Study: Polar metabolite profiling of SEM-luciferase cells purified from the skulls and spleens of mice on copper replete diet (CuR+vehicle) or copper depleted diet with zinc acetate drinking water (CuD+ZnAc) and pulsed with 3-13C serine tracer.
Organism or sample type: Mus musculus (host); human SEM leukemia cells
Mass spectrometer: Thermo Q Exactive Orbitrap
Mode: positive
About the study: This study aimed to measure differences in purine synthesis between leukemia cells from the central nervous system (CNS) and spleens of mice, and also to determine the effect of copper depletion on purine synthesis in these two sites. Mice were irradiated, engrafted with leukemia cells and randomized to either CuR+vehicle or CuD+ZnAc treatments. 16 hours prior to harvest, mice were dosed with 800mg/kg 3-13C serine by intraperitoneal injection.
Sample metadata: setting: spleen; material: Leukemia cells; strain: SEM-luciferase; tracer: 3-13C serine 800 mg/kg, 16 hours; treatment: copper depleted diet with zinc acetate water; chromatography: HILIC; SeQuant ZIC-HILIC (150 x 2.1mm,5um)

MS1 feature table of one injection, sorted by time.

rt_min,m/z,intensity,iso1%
6.69,151.097,5.7e5,-
6.69,165.087,5.1e5,-
6.69,303.071,1.7e5,-
6.69,242.170,1.5e5,-
6.71,73.076,8.3e5,-
6.73,164.066,5.8e5,-
6.73,214.069,4.6e5,-
6.73,227.208,3.0e5,-
6.73,147.022,2.4e5,-
6.73,386.143,1.9e5,-
6.73,294.106,1.7e5,-
6.73,225.045,1.6e5,-
6.73,222.109,1.4e5,-
6.73,256.169,1.3e5,-
6.73,225.069,1.2e5,-
6.73,537.971,1.2e5,-
6.73,299.150,1.2e5,-
6.75,75.055,4.6e5,-
6.75,172.066,3.8e5,-
6.75,149.026,2.6e5,-
6.75,375.073,1.9e5,-
6.75,188.034,1.7e5,-
6.75,254.102,1.7e5,-
6.75,118.090,1.5e5,-
6.75,416.532,1.4e5,-
6.77,167.044,1.8e5,-
6.77,200.127,1.6e5,-
6.77,218.984,1.4e5,-
6.77,230.171,1.2e5,-
6.77,147.076,1.1e5,-
6.79,429.264,2.4e5,-
6.80,252.102,7.1e5,-
6.80,811.105,3.8e5,-
6.80,185.055,3.5e5,-
6.80,162.075,2.7e5,-
6.80,101.107,2.1e5,-
6.80,273.050,1.2e5,-
6.82,204.085,5.7e5,-
6.82,170.117,2.6e5,-
6.82,814.656,1.4e5,-
